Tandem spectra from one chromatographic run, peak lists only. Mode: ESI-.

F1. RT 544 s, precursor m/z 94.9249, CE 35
strong (>30%): 76.9696 62.0451 55.8125

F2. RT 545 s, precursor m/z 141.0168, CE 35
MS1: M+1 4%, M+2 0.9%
strong (>30%): 59.0135

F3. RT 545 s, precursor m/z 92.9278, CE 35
strong (>30%): 71.9179 70.9632 65.0142 59.0134

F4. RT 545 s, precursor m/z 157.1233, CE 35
strong (>30%): 59.0135

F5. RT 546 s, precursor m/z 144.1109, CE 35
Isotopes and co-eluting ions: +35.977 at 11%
strong (>30%): 61.9880
medium (5-30%): 115.3741 109.4073 96.5176 72.5235 62.2144 60.0166 59.0134

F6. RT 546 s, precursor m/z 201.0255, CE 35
strong (>30%): 173.5545 59.0135
medium (5-30%): 183.6751 115.1144 102.7233 96.5640 78.6208 75.9361 60.2555

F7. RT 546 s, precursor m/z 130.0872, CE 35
strong (>30%): 120.5580 90.3696 66.2985 62.4718 55.3943

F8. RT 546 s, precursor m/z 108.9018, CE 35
strong (>30%): 102.8576 96.1847 81.3971 78.2376 76.1304 63.1952 63.1786 60.1811 56.2454 55.9545 53.4456 53.2616 50.5623

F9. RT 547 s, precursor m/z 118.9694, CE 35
strong (>30%): 59.0135

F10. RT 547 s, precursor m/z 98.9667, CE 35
strong (>30%): 60.9927 59.0135
medium (5-30%): 64.4813 57.1727 56.7331 54.2449 52.2888

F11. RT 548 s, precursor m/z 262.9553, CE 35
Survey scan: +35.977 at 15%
strong (>30%): 59.0135
medium (5-30%): 202.8281 172.8766 141.0162 89.8882 69.9168 66.0956

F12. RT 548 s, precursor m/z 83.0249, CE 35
strong (>30%): 83.0246 80.8089 67.5486 60.5047 58.3099 53.8785 53.4590 53.3050 51.2497

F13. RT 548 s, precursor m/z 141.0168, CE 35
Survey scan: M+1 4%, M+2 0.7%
strong (>30%): 59.0135

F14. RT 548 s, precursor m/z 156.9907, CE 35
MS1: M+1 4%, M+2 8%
strong (>30%): 59.0135

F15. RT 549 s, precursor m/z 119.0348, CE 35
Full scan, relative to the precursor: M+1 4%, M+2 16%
strong (>30%): 59.0135

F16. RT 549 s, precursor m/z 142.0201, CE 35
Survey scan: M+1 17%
strong (>30%): 59.0135
medium (5-30%): 60.0168
weak (<5%): 51.9065

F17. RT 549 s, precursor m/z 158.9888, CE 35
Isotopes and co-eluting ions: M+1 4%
strong (>30%): 59.0135
medium (5-30%): 61.0176
weak (<5%): 68.9758 60.9927 60.0167

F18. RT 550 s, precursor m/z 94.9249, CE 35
strong (>30%): 89.8195 78.2076 76.9695 60.1974
medium (5-30%): 87.1500 72.5184 71.7330 69.3933

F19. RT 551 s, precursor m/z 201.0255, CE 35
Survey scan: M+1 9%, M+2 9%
strong (>30%): 59.0135
medium (5-30%): 196.7803 175.1763 84.1007

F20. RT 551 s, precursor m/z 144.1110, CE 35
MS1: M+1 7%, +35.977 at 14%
strong (>30%): 63.0015 61.9879 60.0168
medium (5-30%): 117.0122

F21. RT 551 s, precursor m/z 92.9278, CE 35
strong (>30%): 65.0140 62.0381 61.9552 59.0134

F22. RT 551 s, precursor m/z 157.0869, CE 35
strong (>30%): 59.0135

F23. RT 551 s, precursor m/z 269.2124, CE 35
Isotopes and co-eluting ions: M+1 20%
strong (>30%): 269.2114 222.1182 211.2611 194.0133 178.9707 149.9997 110.0897 80.0256

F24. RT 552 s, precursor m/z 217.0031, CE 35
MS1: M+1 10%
strong (>30%): 59.0135
medium (5-30%): 202.1316 174.9921 115.5685 107.4412 88.6218 79.5718 75.7185 71.5380 62.8285 62.1623 57.6917 53.1230 50.7818

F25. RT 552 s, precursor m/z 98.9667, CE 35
strong (>30%): 60.9926 59.0135
medium (5-30%): 88.4659 83.6160 72.6451 57.7732 55.3434 53.7031 53.1663

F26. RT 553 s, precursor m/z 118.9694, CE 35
strong (>30%): 59.0135

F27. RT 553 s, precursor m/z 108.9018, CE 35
strong (>30%): 95.4657 87.3835 87.1314 82.3535 66.0949 64.6026 60.4665 60.3774 56.6207 56.6157

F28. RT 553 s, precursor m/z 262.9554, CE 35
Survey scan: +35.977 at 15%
strong (>30%): 59.0135
medium (5-30%): 222.2029 156.0238 152.0539 96.9693

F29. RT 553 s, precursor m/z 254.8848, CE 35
strong (>30%): 59.0135
medium (5-30%): 150.0021 116.9719
weak (<5%): 239.0396 156.9901 150.0143 149.9829 136.8772 77.0706 68.9900

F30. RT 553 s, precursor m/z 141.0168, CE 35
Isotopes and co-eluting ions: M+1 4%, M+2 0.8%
strong (>30%): 59.0135

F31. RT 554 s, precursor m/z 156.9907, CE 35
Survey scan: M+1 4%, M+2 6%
strong (>30%): 59.0135

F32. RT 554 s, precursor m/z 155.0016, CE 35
strong (>30%): 59.0135
weak (<5%): 76.9695

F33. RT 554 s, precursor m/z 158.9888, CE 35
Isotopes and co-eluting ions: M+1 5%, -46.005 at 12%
strong (>30%): 59.0135
weak (<5%): 135.0219 73.9505 61.0176 60.9927 60.0168

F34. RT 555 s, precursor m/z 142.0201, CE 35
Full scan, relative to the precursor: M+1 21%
strong (>30%): 59.0135
medium (5-30%): 60.0168
weak (<5%): 112.2632 73.0058 60.4209

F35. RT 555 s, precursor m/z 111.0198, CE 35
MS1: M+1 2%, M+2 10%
strong (>30%): 111.0195 104.7972 96.0258 78.8372 77.4038 58.5149 53.1711

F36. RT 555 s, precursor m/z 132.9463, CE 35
strong (>30%): 115.0033 106.0554 84.0847 71.0133 59.0134

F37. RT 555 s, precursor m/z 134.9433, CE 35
strong (>30%): 116.3771 92.2641 84.3617 59.0135

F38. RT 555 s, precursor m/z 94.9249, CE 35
strong (>30%): 87.9438 77.7260 76.9694 51.7890 51.6679
medium (5-30%): 86.8851 68.1546 58.5806

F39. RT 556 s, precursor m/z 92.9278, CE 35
strong (>30%): 89.7701 88.3757 81.5476 65.0140 59.0136

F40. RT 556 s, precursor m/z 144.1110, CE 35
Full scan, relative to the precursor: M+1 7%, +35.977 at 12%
strong (>30%): 61.9880
medium (5-30%): 99.9253 95.8888 85.0739 64.0257 61.9843 60.0168

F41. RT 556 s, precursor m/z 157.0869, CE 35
strong (>30%): 59.0135

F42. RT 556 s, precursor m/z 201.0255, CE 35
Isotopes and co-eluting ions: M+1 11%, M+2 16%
strong (>30%): 59.0136
medium (5-30%): 188.7869 97.0963 57.9052 56.9779

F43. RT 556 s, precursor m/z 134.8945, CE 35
strong (>30%): 134.8942 99.9255 59.9981 59.0134

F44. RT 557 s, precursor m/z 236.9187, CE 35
strong (>30%): 192.8675 150.0119 67.0415 59.0135

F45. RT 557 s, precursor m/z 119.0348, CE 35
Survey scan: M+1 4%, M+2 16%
strong (>30%): 59.0135

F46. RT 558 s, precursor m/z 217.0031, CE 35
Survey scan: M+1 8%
strong (>30%): 59.0135
medium (5-30%): 194.0128 174.9919 159.5908 158.4019 108.1645 94.4374 92.7172 71.3795

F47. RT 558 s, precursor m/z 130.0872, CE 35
strong (>30%): 130.0871 113.1458 84.0300 72.1046

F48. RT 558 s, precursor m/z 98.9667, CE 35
strong (>30%): 60.9927 59.0135
medium (5-30%): 60.8290 60.4298 59.4204 52.9240 51.3129

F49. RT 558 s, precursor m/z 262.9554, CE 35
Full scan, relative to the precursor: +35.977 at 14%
strong (>30%): 59.0135
medium (5-30%): 210.2570 174.0396 141.0158 136.9902 120.8328 79.8960 51.9873

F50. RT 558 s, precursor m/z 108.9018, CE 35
strong (>30%): 102.7363 84.0704 78.9955 63.7498 60.9782 60.4564

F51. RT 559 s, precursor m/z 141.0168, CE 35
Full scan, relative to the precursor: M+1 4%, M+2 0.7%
strong (>30%): 59.0135

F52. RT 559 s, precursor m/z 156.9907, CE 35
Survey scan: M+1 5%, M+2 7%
strong (>30%): 59.0135

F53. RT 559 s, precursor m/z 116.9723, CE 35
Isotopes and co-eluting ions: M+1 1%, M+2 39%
strong (>30%): 99.9253 73.0290 59.0133
medium (5-30%): 67.0153

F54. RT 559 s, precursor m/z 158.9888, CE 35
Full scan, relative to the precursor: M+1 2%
strong (>30%): 59.0135
medium (5-30%): 61.0175
weak (<5%): 147.8855 147.0139 87.0208 60.9926 60.0168 52.9553

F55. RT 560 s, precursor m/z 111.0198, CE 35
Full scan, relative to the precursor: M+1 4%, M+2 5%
strong (>30%): 111.0196 97.2911 96.4585 57.9878 54.4962 51.7152 51.1944

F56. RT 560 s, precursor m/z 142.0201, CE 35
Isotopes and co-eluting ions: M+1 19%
strong (>30%): 59.0135
medium (5-30%): 60.0169
weak (<5%): 139.2037 136.9465 132.6609 126.4755 110.4481 103.7740 79.3523 66.8119 56.3709 55.5242

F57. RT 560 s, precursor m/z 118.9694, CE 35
strong (>30%): 59.0135

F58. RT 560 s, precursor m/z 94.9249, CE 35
strong (>30%): 80.1937 78.5411 76.9695 68.6445 66.3184

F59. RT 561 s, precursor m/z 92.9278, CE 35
strong (>30%): 80.3260 76.3339 68.4712 65.0141 64.7439 60.8061 53.5014

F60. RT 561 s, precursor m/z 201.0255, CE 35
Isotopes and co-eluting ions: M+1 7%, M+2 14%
strong (>30%): 59.0135
medium (5-30%): 161.2034 157.9515 144.8364 90.0864 89.0584 84.0845

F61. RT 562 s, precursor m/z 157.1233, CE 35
strong (>30%): 59.0135

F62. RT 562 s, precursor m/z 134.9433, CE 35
strong (>30%): 107.0357 59.0133

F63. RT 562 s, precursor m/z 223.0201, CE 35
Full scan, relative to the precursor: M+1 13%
strong (>30%): 59.0135
medium (5-30%): 141.0165
weak (<5%): 151.9092 139.9028 110.9095 75.8733

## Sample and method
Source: Vibrio cholerae
Instrument: Thermo Fusion Orbitrap
Run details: strain: N16961 background; material: bacterial cells; method: hilic neg; sample source: Bacterial origin; factor: mutanat
Study: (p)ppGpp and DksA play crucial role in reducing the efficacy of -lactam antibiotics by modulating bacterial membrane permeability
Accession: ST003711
